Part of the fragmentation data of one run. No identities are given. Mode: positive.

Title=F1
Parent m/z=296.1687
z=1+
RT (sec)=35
m/e;rel. int.
296.168;999
236.136;946
193.131;333

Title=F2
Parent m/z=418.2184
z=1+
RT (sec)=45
m/e;rel. int.
119.085;999
120.089;939
121.092;274
122.095;40
91.055;40
418.219;39
92.058;24

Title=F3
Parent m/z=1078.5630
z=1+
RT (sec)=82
m/e;rel. int.
119.085;999
531.273;330
133.065;145
263.127;65
397.200;39
91.055;33
135.080;22
111.044;22
307.117;20

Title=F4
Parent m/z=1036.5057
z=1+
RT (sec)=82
m/e;rel. int.
119.085;999
531.273;423
133.065;151
263.127;63
397.200;55
307.117;30
91.054;28
411.179;27
235.147;23
83.050;21

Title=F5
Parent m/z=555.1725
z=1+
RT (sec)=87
m/e;rel. int.
555.174;999
404.165;883
333.078;29

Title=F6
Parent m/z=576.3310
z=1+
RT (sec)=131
m/e;rel. int.
119.086;999
133.065;169
531.273;156
397.199;52
207.157;41
135.081;39
263.128;34
69.034;33
111.044;25
107.086;25
91.054;25
83.050;22

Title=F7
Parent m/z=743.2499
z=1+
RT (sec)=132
m/e;rel. int.
675.263;999
407.142;386
90.977;159
184.072;47
313.381;32
83.050;31
81.930;30

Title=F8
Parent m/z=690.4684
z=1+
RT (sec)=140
m/e;rel. int.
184.073;999
86.097;159
690.468;151
125.000;97
60.081;27

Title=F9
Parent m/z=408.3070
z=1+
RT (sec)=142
m/e;rel. int.
250.177;999
81.019;634
221.175;507
266.171;338
94.027;220
236.162;217
150.088;138
178.120;130
164.104;120
192.135;112
206.151;105
209.116;96
406.291;93
362.298;92
136.073;53
122.057;51
248.160;43
220.166;42
195.122;31
380.194;29
343.968;28
80.873;27

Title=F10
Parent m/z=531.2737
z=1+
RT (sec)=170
m/e;rel. int.
119.086;999
207.194;115
133.065;106
250.178;93
91.054;26
104.107;23
531.272;21

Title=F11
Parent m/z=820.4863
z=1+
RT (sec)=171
m/e;rel. int.
384.152;999
820.484;568
219.174;300
602.316;125
341.145;62
184.073;37
600.627;35
323.716;35

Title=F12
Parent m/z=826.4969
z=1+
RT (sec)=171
m/e;rel. int.
390.162;999
826.499;926
219.174;877
261.145;314
608.326;236
370.172;93
152.007;89
203.144;70
184.073;67
561.201;62
104.050;62
793.164;60
329.654;59
306.018;59
133.916;57
93.018;56
277.070;55
134.163;53
374.138;48
318.208;48
358.100;48

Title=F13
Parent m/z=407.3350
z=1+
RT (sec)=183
m/e;rel. int.
407.335;999
206.574;193
206.550;165
83.022;61
125.367;48
146.493;41
103.163;38

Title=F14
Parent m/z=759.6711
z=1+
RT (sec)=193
m/e;rel. int.
59.061;999
184.073;121
206.770;57
759.666;39
73.029;26
245.282;23
518.596;23
330.826;22

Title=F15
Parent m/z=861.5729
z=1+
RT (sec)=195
m/e;rel. int.
219.174;999
861.569;289
139.039;156
195.101;82
163.112;68
711.143;51
268.053;50
269.328;45
419.330;42
307.959;40
234.256;39

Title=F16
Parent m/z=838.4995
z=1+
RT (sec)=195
m/e;rel. int.
838.491;999
219.174;907
402.161;465
203.142;175
152.006;112
370.173;100
620.324;78
82.956;51
203.783;45
83.904;42

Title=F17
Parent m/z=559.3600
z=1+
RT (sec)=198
m/e;rel. int.
559.361;999
90.977;74
539.243;59
158.964;58
272.952;56
121.102;55

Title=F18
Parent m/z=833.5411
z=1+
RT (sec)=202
m/e;rel. int.
219.174;999
217.158;130
139.038;122
163.111;116
179.106;82
195.101;50
161.096;50
203.142;34
260.163;33
324.116;33
542.280;29
346.176;25
126.132;23
156.804;22

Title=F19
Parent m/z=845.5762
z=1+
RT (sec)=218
m/e;rel. int.
219.174;999
179.106;472
845.576;325
163.111;177
109.946;39
158.888;38

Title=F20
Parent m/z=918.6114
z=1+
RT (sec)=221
m/e;rel. int.
298.310;999
621.310;959
223.051;123
206.899;118
433.152;94
147.117;84
509.181;40
453.123;37
565.243;35
244.997;33
279.114;27
776.234;26
584.665;25
397.056;24
83.050;20

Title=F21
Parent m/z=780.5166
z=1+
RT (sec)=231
m/e;rel. int.
184.073;999
86.097;284
125.000;80
780.507;68
663.454;39
96.021;37
66.968;34

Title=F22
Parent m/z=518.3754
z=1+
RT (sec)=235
m/e;rel. int.
361.192;999
473.317;885
305.129;446
417.254;410
249.068;203
518.373;32
57.071;31

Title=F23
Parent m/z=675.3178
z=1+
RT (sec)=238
m/e;rel. int.
675.318;999
356.944;60
86.927;58
89.893;56

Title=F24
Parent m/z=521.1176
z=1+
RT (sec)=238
m/e;rel. int.
225.042;999
223.063;959
299.061;899
227.021;112
281.050;110
262.049;65
81.033;58
154.952;55
301.293;54
62.939;52
251.975;52

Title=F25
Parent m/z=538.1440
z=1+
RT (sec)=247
m/e;rel. int.
299.061;999
223.063;796
225.042;539
206.906;213
281.051;203
297.082;131
227.022;71
149.044;70
167.055;64
89.060;62
91.058;62
206.882;59
344.974;48
283.033;46
262.063;41
73.029;39
73.047;38
118.846;37
119.921;36

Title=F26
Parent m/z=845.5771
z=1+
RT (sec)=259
m/e;rel. int.
219.174;999
217.158;151
564.343;110
346.175;104
260.164;76
845.569;60
60.081;50
184.073;29
59.061;28
203.144;22

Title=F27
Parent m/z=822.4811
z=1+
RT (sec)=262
m/e;rel. int.
822.486;999
219.174;453
368.157;138
164.006;99
325.151;86
586.324;59
241.156;51
386.168;49
282.145;48
203.142;42
152.007;27
604.336;24
370.173;23
245.150;21
270.183;21

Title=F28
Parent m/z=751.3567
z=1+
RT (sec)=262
m/e;rel. int.
582.339;999
449.340;554
470.216;319
161.096;294
382.181;266
231.175;219
57.071;204
600.347;194
358.089;76
419.331;54
608.162;53
306.666;51

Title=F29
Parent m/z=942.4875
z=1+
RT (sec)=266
m/e;rel. int.
806.506;999
219.174;567
152.007;425
370.173;297
241.155;118
588.338;62
590.154;56
299.867;52
138.165;51

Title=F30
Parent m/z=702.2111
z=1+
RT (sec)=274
m/e;rel. int.
91.058;999
371.101;838
355.069;798
299.061;657
285.009;609
73.047;487
359.029;467
225.042;439
429.088;437
223.063;432
445.119;358
167.055;241
297.082;165
281.052;130
149.045;70
268.978;58
303.022;54
283.030;48
373.081;43
227.021;43
342.997;40
82.987;32

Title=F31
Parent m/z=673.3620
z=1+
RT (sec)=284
m/e;rel. int.
673.360;999
370.093;69
517.508;62
64.904;54
99.931;51

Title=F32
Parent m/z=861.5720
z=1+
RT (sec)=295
m/e;rel. int.
219.174;999
552.343;191
97.065;185
205.158;163
334.174;112
163.111;64
203.141;26

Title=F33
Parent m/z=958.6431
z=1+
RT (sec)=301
m/e;rel. int.
621.309;999
223.051;321
206.942;212
279.115;135
453.122;120
509.181;78
271.205;68
565.244;65
147.116;39
335.176;39
376.453;38
938.305;37
575.039;36
215.144;35
356.411;35
227.758;33

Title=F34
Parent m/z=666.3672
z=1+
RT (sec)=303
m/e;rel. int.
621.308;999
206.870;295
223.050;260
666.366;214
509.184;156
57.071;140
279.114;134
147.116;73
433.153;66
453.118;59
271.205;55
565.242;53
83.050;44
155.994;33
84.945;33
155.887;33

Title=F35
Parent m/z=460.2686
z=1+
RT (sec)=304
m/e;rel. int.
119.085;999
135.080;202
415.211;90
281.140;56

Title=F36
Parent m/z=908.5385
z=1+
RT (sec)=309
m/e;rel. int.
219.174;999
908.537;812
472.206;429
384.153;244
207.140;184
207.163;178
203.142;119
216.097;70
690.368;63
74.046;63
328.094;57
724.255;55
138.054;54
96.076;51
438.997;48

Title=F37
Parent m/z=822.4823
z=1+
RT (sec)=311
m/e;rel. int.
822.490;999
219.174;797
386.168;388
203.143;123
184.073;112
604.327;32
152.006;31
273.776;23
105.958;22
120.999;21

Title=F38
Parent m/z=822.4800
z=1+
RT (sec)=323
m/e;rel. int.
822.484;999
207.103;318
184.073;303
416.945;78
568.172;68
412.402;61
107.134;60
196.906;59
88.109;57
87.901;51
68.015;50

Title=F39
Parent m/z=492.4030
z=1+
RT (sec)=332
m/e;rel. int.
270.242;999
492.402;596
206.945;183
85.102;179
71.086;123
149.023;121
57.071;117
193.085;29
187.095;27
90.977;26
77.981;26

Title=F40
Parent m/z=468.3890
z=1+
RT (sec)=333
m/e;rel. int.
270.242;999
208.954;264
88.076;73
463.523;66
178.047;55

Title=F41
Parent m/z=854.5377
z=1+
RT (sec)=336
m/e;rel. int.
184.073;999
86.097;164
206.854;150
125.000;45
222.088;31
354.130;23
556.628;22
104.106;20

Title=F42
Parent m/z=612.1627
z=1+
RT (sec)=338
m/e;rel. int.
299.061;999
355.069;445
225.043;411
297.082;405
281.050;302
285.008;252
223.063;243
208.252;119
91.057;94
73.047;70
283.028;60
371.100;53
262.923;43
270.838;41
235.056;40
391.688;40

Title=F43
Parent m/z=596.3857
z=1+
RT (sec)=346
m/e;rel. int.
551.328;999
439.202;974
327.077;859
383.139;561
495.265;441
299.061;173
596.386;129
300.062;122
57.071;102
225.042;85
208.821;72
356.070;43
355.068;42
439.271;37
223.065;37
297.083;35
91.058;33
298.082;28
73.047;28
285.006;26
226.044;26
251.044;26

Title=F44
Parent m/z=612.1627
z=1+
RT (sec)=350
m/e;rel. int.
299.061;999
355.069;663
225.042;507
223.063;452
297.082;437
281.051;236
285.009;232
91.058;231
73.047;159
371.100;118
283.030;102
227.021;64
373.078;63
167.055;22
268.979;21
266.999;21

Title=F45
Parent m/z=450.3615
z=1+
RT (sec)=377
m/e;rel. int.
450.364;999
207.013;294
207.036;132
149.022;71
283.262;65
52.922;62
53.956;59
243.124;52

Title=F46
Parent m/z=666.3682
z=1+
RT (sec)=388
m/e;rel. int.
621.308;999
206.811;555
666.365;128
223.051;88
433.150;80
509.177;78
525.619;67
445.700;56
55.012;49

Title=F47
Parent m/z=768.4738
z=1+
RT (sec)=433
m/e;rel. int.
171.080;999
723.421;101
193.168;49
168.952;48
495.696;48
109.110;46

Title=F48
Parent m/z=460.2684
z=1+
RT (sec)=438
m/e;rel. int.
119.086;999
135.080;192
415.209;184
281.138;46
89.060;42
111.044;40
278.751;39
240.968;37
62.955;34

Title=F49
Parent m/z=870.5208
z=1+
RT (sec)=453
m/e;rel. int.
184.073;999
86.097;329
146.981;328
802.533;286
619.469;115
125.000;48
194.045;39
93.070;33

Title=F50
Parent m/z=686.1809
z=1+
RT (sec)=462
m/e;rel. int.
355.069;999
299.061;810
371.101;730
285.009;618
91.058;549
225.042;544
223.063;450
73.047;406
281.051;237
297.081;203
373.077;85
429.085;79
268.980;75
359.028;75
283.029;65
227.021;52
661.020;50
167.055;46
604.796;45
113.098;43

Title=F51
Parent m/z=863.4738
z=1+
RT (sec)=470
m/e;rel. int.
863.473;999
165.031;188
184.073;60
526.020;45
103.087;45
296.719;44
353.188;42
225.088;40

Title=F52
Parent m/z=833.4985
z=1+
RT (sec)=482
m/e;rel. int.
184.073;999
697.524;541
514.458;497
86.097;388
185.076;221
146.981;172
186.078;169
638.447;135
125.000;114
206.764;104
71.074;30
87.100;28
60.082;25

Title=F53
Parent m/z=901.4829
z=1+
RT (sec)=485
m/e;rel. int.
697.523;999
514.459;714
638.446;280
86.097;229
146.982;87
168.119;52

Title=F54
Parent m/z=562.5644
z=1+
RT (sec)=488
m/e;rel. int.
562.566;999
281.294;872
282.279;436
133.065;200
134.068;48
97.029;43
436.765;36
396.016;34

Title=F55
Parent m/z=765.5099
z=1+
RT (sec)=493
m/e;rel. int.
697.523;999
514.458;699
86.097;475
146.981;375
638.448;101
184.072;85
86.102;68
670.782;65

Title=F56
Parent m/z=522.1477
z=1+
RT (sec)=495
m/e;rel. int.
299.061;999
281.050;241
167.055;239
149.045;235
91.057;189
344.976;136
73.047;130
503.105;130
415.037;105
283.030;66
239.094;60
359.029;38
311.293;36
245.123;33

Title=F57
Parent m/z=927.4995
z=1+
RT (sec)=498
m/e;rel. int.
723.540;999
540.473;515
86.097;283
664.465;258
146.982;195
783.427;43
864.161;36
202.808;31

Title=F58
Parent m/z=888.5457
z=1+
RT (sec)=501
m/e;rel. int.
642.422;999
540.474;284
86.097;216
723.543;206
168.963;111
124.937;85
228.036;73
664.465;72
84.932;51

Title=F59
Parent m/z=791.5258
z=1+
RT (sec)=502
m/e;rel. int.
540.474;999
723.539;954
86.097;493
146.981;348
184.073;320
664.467;232
500.484;35
723.685;32
71.073;30
280.264;29
185.076;25
95.086;22
125.000;21

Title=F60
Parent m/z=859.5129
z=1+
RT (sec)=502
m/e;rel. int.
723.540;999
540.474;968
86.097;365
146.982;260
664.472;233
184.073;60
71.074;31
500.480;30
536.095;21

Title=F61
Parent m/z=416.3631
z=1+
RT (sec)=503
m/e;rel. int.
416.364;999
151.075;772
150.067;251
119.085;217
191.106;189
120.089;120
152.082;88
122.072;32
177.090;21
107.048;19
375.185;19
60.036;17

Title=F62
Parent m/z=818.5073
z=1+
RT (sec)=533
m/e;rel. int.
184.073;999
86.097;274
818.515;142
125.000;103
759.435;49
162.955;48
60.081;39
71.073;34

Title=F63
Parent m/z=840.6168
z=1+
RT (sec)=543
m/e;rel. int.
184.073;999
86.097;164
782.565;136
125.000;118
401.352;30
59.970;23

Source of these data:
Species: Homo sapiens
Acquired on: Q-Exactive HF
Study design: Metabolomic and lipidomic profiling of samples from people taking part in intensive mindfulness training retreats. Samples were collected before and after the training to look for molecular changes linked to mindfulness.
Title: Metabolomic and lipidomic analysis of mindfulness treatment
Repository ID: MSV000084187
